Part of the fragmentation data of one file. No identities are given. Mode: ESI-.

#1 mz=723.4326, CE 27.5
strong (>30%): 209.1178 277.2172
medium (5-30%): 210.1212 227.1285 253.0926 278.2208
weak (<5%): 59.0125 71.0125 83.0490 163.1120

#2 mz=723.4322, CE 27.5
strong (>30%): 209.1175 277.2169
medium (5-30%): 210.1209 227.1282 253.0925 278.2205
weak (<5%): 59.0125 83.0489 163.1120

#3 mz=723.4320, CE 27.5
strong (>30%): 209.1176 277.2170
medium (5-30%): 210.1210 227.1282 253.0924
weak (<5%): 59.0124 83.0489 163.1119 278.2205

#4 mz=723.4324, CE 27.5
strong (>30%): 183.1382 277.2171 723.4315
medium (5-30%): 59.0125 71.0125 165.1275 209.1177 227.1283 253.0923 278.2204
weak (<5%): 89.0231 101.0232 184.1412 235.0820

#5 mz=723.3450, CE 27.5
strong (>30%): 59.0125 71.0125 89.0232 101.0232 209.1177 245.1911 289.1810 299.0558 307.1916
medium (5-30%): 85.0282 113.0233 284.0324 285.0398 415.1452

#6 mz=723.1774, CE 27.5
strong (>30%): 191.0552 369.0821
medium (5-30%): 85.0282 87.0076 93.0333 123.0439 133.0284 173.0446 177.0182 195.0293 351.0717 353.0874
weak (<5%): 70.0259 192.0588

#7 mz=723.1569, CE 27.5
strong (>30%): 59.0125 269.0453
medium (5-30%): 71.0125 85.0283 89.0233 96.9589 101.0231 113.0230 149.0230 171.1017 190.0261 205.0498 223.0600 409.1144

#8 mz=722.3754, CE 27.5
strong (>30%): 316.1913 722.3751
medium (5-30%): 59.0125 61.9870 71.0125 101.0233 125.0962 230.1545 298.1808 382.2386 418.2598 486.2847
weak (<5%): 356.2583 400.2473

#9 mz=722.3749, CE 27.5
strong (>30%): 316.1915 722.3752
medium (5-30%): 59.0125 61.9870 71.0125 125.0961 230.1544 298.1817 382.2380 418.2608
weak (<5%): 317.1943 338.2482 356.2586 486.2845

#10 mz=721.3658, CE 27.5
strong (>30%): 59.0125 199.1335 207.1022 209.1178 225.1128 689.3389 721.3674
medium (5-30%): 71.0125 96.9590 99.0077 101.0233 163.1121 181.1226 243.1235

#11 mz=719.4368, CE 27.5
strong (>30%): 223.1333 277.2170
medium (5-30%): 59.0124 195.1383 205.1227 253.0922 278.2201 459.2235
weak (<5%): 71.0125 89.0230 101.0232 167.1070 179.1431 224.1366

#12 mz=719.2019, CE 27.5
strong (>30%): 141.0410 377.0847
medium (5-30%): 59.0124 70.0820 71.0124 78.9578 85.0281 89.0231 93.0793 119.0337 191.0548 303.0941 341.1097 378.0881

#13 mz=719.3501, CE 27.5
strong (>30%): 61.9870 134.0363 193.0498 197.1175 209.1176 687.3228
medium (5-30%): 59.0125 71.0125 83.0489 96.9588 101.0232 179.1071 688.3259 719.3539

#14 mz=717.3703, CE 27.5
strong (>30%): 61.9870 209.1177 211.1334
medium (5-30%): 59.0126 71.0125 89.0232 96.9587 171.1014 183.1382 210.1207 227.1286 253.0914 255.2332 447.2238

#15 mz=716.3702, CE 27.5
strong (>30%): 61.9870

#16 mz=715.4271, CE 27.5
strong (>30%): 183.1382 255.2326 715.4274
medium (5-30%): 59.0124 71.0124 72.9918 75.0075 85.0282 99.0074 113.0231 115.0026 175.0226 256.2354 653.4388

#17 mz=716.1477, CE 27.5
strong (>30%): 285.0405 653.1512
medium (5-30%): 59.0126 61.9870 71.0126 101.0233 109.0285 133.0286 153.0184 175.0396 284.0326 286.0431 299.0562
weak (<5%): 149.0236

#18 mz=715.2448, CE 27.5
strong (>30%): 125.0233 168.0055 331.0668
medium (5-30%): 59.0125 71.0125 124.0154 149.9948 169.0131 313.0559 332.0702 399.0565 715.2431
weak (<5%): 123.0075 149.0230

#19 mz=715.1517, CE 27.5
strong (>30%): 147.0441 165.0548 207.0654 271.0249 300.0273 301.0347 463.0881
medium (5-30%): 59.0125 113.0231 151.0027 243.0291 255.0294 464.0915
weak (<5%): 137.0233

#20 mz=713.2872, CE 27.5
strong (>30%): 183.1382 713.2868
medium (5-30%): 59.0125 71.0125 75.0075 85.0282 87.0074 89.0231 99.0076 113.0233 165.1275 249.0612 267.0720 331.0672

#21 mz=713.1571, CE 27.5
strong (>30%): 125.0233 168.0055 331.0668
medium (5-30%): 59.0125 71.0125 124.0155 149.9949 313.0567 332.0703 399.0564 713.1588
weak (<5%): 123.0077 151.0391 169.0129

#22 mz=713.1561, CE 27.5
strong (>30%): 109.0284 125.0234 137.0234 151.0027 152.0103 153.0184 165.0185 190.0263 208.0006 285.0400 315.1236 367.1031 559.1295
medium (5-30%): 107.0125

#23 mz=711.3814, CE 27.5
strong (>30%): 59.0125 71.0125 85.0282 101.0232 607.3696 625.3795
medium (5-30%): 73.0281 83.0125 89.0231 113.0232 134.0362 193.0495 463.3274 667.3888

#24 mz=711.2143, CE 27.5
strong (>30%): 59.0125
medium (5-30%): 71.0125 85.0282 101.0232 160.0395 269.1029
weak (<5%): 73.0281 113.0232 161.0442 191.0553 301.0348 311.1129 505.0971

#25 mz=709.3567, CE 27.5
strong (>30%): 199.0968 211.1334
medium (5-30%): 59.0125 71.0124 96.9590 109.0644 171.1019 183.1386 207.1018 212.1365 225.1125 235.0810 253.0922 447.2231

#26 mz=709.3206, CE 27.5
strong (>30%): 209.1178 284.0327 299.0559
medium (5-30%): 59.0125 71.0125 85.0281 89.0229 101.0232 113.0234 210.1211 227.1284 253.0923 285.0384 709.3193

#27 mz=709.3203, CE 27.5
strong (>30%): 199.0969 211.1333
medium (5-30%): 59.0125 71.0125 96.9588 109.0647 171.1020 183.1384 207.1021 209.1174 225.1125 253.0924 435.1888 655.3353

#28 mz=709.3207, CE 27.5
strong (>30%): 59.0125 183.1382 199.0972 209.1174 211.1333
medium (5-30%): 71.0124 101.0229 171.1018 197.1174 207.1017 225.1125 227.1283 253.0918 435.1842

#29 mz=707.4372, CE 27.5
strong (>30%): 211.1333 277.2170
medium (5-30%): 183.1383 235.0817 253.0922 278.2203
weak (<5%): 59.0125 71.0125 212.1366

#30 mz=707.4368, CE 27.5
strong (>30%): 211.1333 277.2170
medium (5-30%): 183.1385 212.1368 253.0924 278.2199
weak (<5%): 59.0124 71.0125 235.0824 447.2218

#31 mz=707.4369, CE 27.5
strong (>30%): 211.1332 277.2171
medium (5-30%): 183.1383 253.0924
weak (<5%): 59.0125 212.1366 278.2205 447.2231

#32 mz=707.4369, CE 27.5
strong (>30%): 211.1332 277.2170
medium (5-30%): 183.1381 212.1365 253.0924 278.2204
weak (<5%): 59.0124 71.0125 447.2220

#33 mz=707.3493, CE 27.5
strong (>30%): 59.0125 291.1965 309.2069 397.1348 415.1455
medium (5-30%): 71.0125 89.0231 97.0283 101.0232 113.0233 119.0339 197.1176 235.0818 310.2101

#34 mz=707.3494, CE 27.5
strong (>30%): 197.1176 309.2068 415.1455
medium (5-30%): 59.0125 71.0125 89.0231 101.0232 111.0805 113.0233 169.1225 211.1334 291.1964 310.2106 397.1349

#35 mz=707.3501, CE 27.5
strong (>30%): 59.0125 291.1966
medium (5-30%): 71.0125 85.0283 89.0232 101.0232 111.0805 113.0234 119.0339 195.1384 235.0821 292.2000 397.1349 415.1456

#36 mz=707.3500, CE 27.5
strong (>30%): 59.0125 71.0125 309.2069
medium (5-30%): 85.0283 89.0232 101.0232 113.0235 183.1383 209.1174 291.1966 310.2106 397.1353 415.1457 707.3503

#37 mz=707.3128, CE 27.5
strong (>30%): 59.0125
medium (5-30%): 71.0125 85.0282 101.0232 191.0553 235.1183 277.1292
weak (<5%): 73.0282 113.0233 161.0446

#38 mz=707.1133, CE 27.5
strong (>30%): 96.9589

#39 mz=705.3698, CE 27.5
strong (>30%): 209.1176
medium (5-30%): 59.0125 71.0125 227.1284 253.0927
weak (<5%): 83.0490 85.0282 89.0231 101.0232 113.0232 169.1222 171.1017 210.1210

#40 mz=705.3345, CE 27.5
strong (>30%): 59.0125 71.0125 89.0232 101.0232 209.1177 227.1283 307.1914 397.1349 415.1458 607.2607
medium (5-30%): 113.0233 165.1276 263.2015 289.1808

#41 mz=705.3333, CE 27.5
strong (>30%): 59.0125 71.0125 89.0232 101.0232 289.1808 307.1913 397.1347 415.1456
medium (5-30%): 113.0232 119.0339 125.0234 163.1119 209.1176 245.1906

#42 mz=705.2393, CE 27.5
strong (>30%): 149.0234 164.0469 223.0606
medium (5-30%): 59.0125 71.0125 121.0283 179.0702 190.0264 205.0500 209.1176
weak (<5%): 89.0231 113.0234 175.0029 224.0641

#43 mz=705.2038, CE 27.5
strong (>30%): 96.9589 125.0234 168.0056 705.2020
medium (5-30%): 95.0126 123.0076 124.0156 137.0234 149.9950 150.0312 151.0031 165.0549 166.9980 169.0134

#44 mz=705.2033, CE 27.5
strong (>30%): 191.0553 357.0977
medium (5-30%): 85.0282 93.0333 123.0441 134.0363 143.0493 173.0446 251.0711 280.0737 295.0972 358.1011 531.1504 705.2027

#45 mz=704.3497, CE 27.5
strong (>30%): 61.9870
weak (<5%): 80.9639

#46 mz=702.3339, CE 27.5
strong (>30%): 61.9870

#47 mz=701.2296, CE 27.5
strong (>30%): 149.0235 164.0470 223.0606
medium (5-30%): 59.0125 71.0125 99.0076 121.0285 179.0705 190.0262 205.0499
weak (<5%): 85.0282 147.0439 153.0187 191.0553

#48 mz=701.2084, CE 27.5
strong (>30%): 108.0204 152.0105 175.0391 701.2075
medium (5-30%): 59.0124 109.0287 134.0363 137.0233 153.0186 160.0156 161.0235 178.0260 193.0498 505.1349

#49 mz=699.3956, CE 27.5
strong (>30%): 171.1017 309.2068
medium (5-30%): 197.1176 253.0925 291.1965
weak (<5%): 101.0231 172.1052 235.0816

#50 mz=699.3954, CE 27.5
strong (>30%): 171.1017 309.2068
medium (5-30%): 59.0124 125.0960 187.0968 197.1175 253.0927 291.1964 699.3945
weak (<5%): 71.0124 101.0232 111.0804 172.1052 235.0819

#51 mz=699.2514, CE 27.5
strong (>30%): 108.0206 152.0106 153.0185 177.0185 315.0723 339.0721 383.0621
medium (5-30%): 71.0126 85.0282 109.0285 401.0726 699.2487
weak (<5%): 285.0407 316.0762

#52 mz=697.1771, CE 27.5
strong (>30%): 59.0125
weak (<5%): 171.1019

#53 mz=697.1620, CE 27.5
strong (>30%): 108.0204 109.0285 152.0105 153.0184 177.0184 315.0720 339.0717
medium (5-30%): 71.0125 85.0282 151.0392 163.0393 316.0750 383.0616 401.0722

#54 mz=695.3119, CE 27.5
strong (>30%): 59.0125 695.3113
medium (5-30%): 78.9577

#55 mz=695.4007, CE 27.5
strong (>30%): 199.0967 277.2169
medium (5-30%): 59.0125 71.0125 73.0282 101.0232 137.0960 155.1065 171.1017 181.0860 253.0923 435.1866 695.3997
weak (<5%): 417.1742

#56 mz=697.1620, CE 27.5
strong (>30%): 108.0204 109.0285 152.0105 153.0184 177.0184 315.0720 339.0717
medium (5-30%): 71.0125 85.0282 151.0392 163.0393 316.0750 383.0616 401.0722

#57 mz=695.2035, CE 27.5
strong (>30%): 135.0440 191.0553 353.0847
medium (5-30%): 59.0124 85.0283 87.0075 93.0332 133.0283 161.0230 173.0442 179.0342 191.0193 192.0586 354.0909

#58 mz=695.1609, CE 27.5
strong (>30%): 285.0403 299.0559
medium (5-30%): 133.0284 284.0326 286.0439 695.1611
weak (<5%): 151.0027 175.0391 190.0263

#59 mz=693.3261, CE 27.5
strong (>30%): 59.0125 209.1176 211.1335 285.0407
medium (5-30%): 61.9869 71.0125 85.0283 89.0231 96.9590 101.0228 113.0230 193.0498 227.1284 621.3260

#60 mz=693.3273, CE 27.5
strong (>30%): 171.1017 209.1174 211.1332
medium (5-30%): 59.0125 70.0278 71.0124 101.0232 212.1370 227.1278 235.0817 253.0922 295.2276 447.2238 693.3286

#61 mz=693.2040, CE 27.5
strong (>30%): 119.0491 145.0285 163.0392 531.1498 675.2673
medium (5-30%): 96.9589 117.0334 177.0549 190.0263 191.0344 205.0499 295.1086 353.0874 367.1031

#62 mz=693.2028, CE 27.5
strong (>30%): 191.0552
medium (5-30%): 59.0125 85.0282 93.0333 96.9588 98.9546 173.0447 197.0964 239.1075 283.0974 501.1395 519.1498 693.2010
weak (<5%): 195.0808

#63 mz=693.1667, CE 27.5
strong (>30%): 191.0553
medium (5-30%): 85.0282 353.0873
weak (<5%): 93.0333 192.0587

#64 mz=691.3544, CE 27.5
strong (>30%): 59.0125 71.0125 89.0231 101.0232 293.2121 397.1347 415.1454
medium (5-30%): 85.0282 113.0232 119.0338 125.0233 235.0818 235.1699 275.2014

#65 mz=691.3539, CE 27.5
strong (>30%): 293.2119
medium (5-30%): 59.0125 71.0125 89.0231 101.0231 195.1382 223.1334 294.2151 397.1346 415.1454
weak (<5%): 113.0232 119.0337 125.0232 275.2015

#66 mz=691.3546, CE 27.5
strong (>30%): 169.1225 209.1176 659.3280
medium (5-30%): 59.0125 71.0125 101.0232 113.0233 151.1119 171.1017 211.1336 213.1122 227.1282 660.3306 691.3499

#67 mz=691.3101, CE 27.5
strong (>30%): 59.0125 61.9869 71.0125 78.9578 89.0231 101.0230 109.0649 171.1016 207.1019 209.1173 211.1338 225.1131 401.2335 619.3113

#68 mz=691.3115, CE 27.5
strong (>30%): 59.0125 71.0125 101.0231 171.1017 207.1020 209.1178 211.1335 225.1122 637.3226 655.3348
medium (5-30%): 96.9589 113.0236 185.1173 253.0929

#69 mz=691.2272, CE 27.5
strong (>30%): 96.9588
weak (<5%): 209.1175

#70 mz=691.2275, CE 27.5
strong (>30%): 96.9588

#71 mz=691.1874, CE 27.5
strong (>30%): 191.0553
medium (5-30%): 85.0283 93.0333 109.0284 135.0442 173.0446 227.0706 255.1023 691.1865
weak (<5%): 87.0074 111.0442 179.0344 192.0591 343.0821

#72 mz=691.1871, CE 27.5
strong (>30%): 191.0553 255.1024
medium (5-30%): 85.0282 93.0333 109.0283 135.0439 173.0445 179.0340 226.0630 227.0704 343.0818 517.1359 691.1871
weak (<5%): 71.0126

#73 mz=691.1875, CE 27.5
strong (>30%): 191.0553 691.1874
medium (5-30%): 85.0282 87.0075 93.0333 109.0283 173.0446 226.0634 227.0708 255.1024 343.0821 517.1345
weak (<5%): 111.0438 135.0439

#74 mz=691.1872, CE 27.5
strong (>30%): 191.0552
medium (5-30%): 85.0282 93.0333 109.0283 135.0439 173.0445 179.0336 227.0707 255.1024 343.0815 517.1336 691.1865
weak (<5%): 87.0073 111.0438

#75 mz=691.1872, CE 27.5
strong (>30%): 191.0553 691.1871
medium (5-30%): 85.0282 93.0332 109.0284 173.0447 226.0633 227.0705 255.1025 343.0816 517.1342
weak (<5%): 87.0074 135.0440 192.0581

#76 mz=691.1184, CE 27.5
strong (>30%): 96.9589

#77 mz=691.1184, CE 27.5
strong (>30%): 96.9589

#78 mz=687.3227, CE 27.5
strong (>30%): 183.1381 687.3218
medium (5-30%): 59.0125 71.0125 75.0074 85.0282 99.0074 113.0234 165.1275 171.1016 209.1174 211.1335 227.1286 477.1965

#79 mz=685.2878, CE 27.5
strong (>30%): 685.2874
medium (5-30%): 82.0285 136.0396 164.0342 171.1015 196.0605 255.0765 551.1919 653.2618
weak (<5%): 65.9971 194.0442 277.2163 479.2081 581.2753

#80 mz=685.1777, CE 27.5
strong (>30%): 123.0076 124.0157 125.0234 149.9949 168.0056 313.0562 331.0667 685.1756
medium (5-30%): 59.0125 71.0125 95.0125 96.9589 137.0234 167.0340

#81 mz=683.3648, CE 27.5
strong (>30%): 59.0125 387.2539 623.3436
medium (5-30%): 71.0126 85.0282 89.0233 101.0231 113.0232 171.1020 235.0825 343.2638 369.2425 405.2643 624.3475

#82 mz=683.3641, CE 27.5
strong (>30%): 59.0125 171.1017 387.2540 623.3429
medium (5-30%): 71.0125 89.0232 101.0232 113.0234 235.0819 253.0924 293.2121 369.2435 405.2639 624.3471

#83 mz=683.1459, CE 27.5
strong (>30%): 285.0402 593.1508
medium (5-30%): 88.9867 284.0324 286.0441 594.1537
weak (<5%): 59.0124 125.0235 133.0283 151.0027 477.1230

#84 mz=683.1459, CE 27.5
strong (>30%): 285.0402 593.1508
medium (5-30%): 88.9867 284.0324 286.0441 594.1537
weak (<5%): 59.0124 125.0235 133.0283 151.0027 477.1230

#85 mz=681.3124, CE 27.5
strong (>30%): 165.1276 183.1383 637.3226
medium (5-30%): 59.0125 61.9869 71.0126 85.0284 96.9588 101.0232 153.0910 160.0159 209.1176 227.1287 638.3239

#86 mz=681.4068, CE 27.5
strong (>30%): 59.0125 71.0126 89.0232 101.0232 283.2641 397.1349 415.1457
medium (5-30%): 85.0283 87.0075 113.0233 119.0339 125.0234 161.0446 235.0818

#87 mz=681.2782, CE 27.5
strong (>30%): 492.1774 524.2034
medium (5-30%): 94.0265 180.0629 265.0981 281.0928 307.1087 308.1161 340.1060 430.1768 448.1874 493.1813 525.2072 681.2785

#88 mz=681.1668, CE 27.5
strong (>30%): 135.0441 165.0395
medium (5-30%): 87.0076 105.0180 179.0341 191.0553 327.0718
weak (<5%): 99.0077 134.0363 147.0289

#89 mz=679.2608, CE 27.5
strong (>30%): 149.0235 164.0470 190.0263 205.0500 223.0606 635.2700
medium (5-30%): 59.0125 71.0125 121.0285 135.0443 175.0029 285.0414 636.2700 647.2365

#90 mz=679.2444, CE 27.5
strong (>30%): 59.0125 71.0125 113.0233 267.0721 499.1827 679.2454
medium (5-30%): 75.0075 85.0283 89.0230 99.0075 141.0410 249.0614 269.0453 455.1919

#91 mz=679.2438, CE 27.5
strong (>30%): 59.0125 71.0125 113.0234 267.0721 335.1247 679.2461
medium (5-30%): 75.0074 85.0283 87.0074 89.0232 99.0076 249.0609 273.1246 499.1817

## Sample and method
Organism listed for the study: Wisteria sinensis
Mass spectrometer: Q Exactive
Data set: Reference metabolome of Wisteria sinensis, several tissues, redundant spectra removed
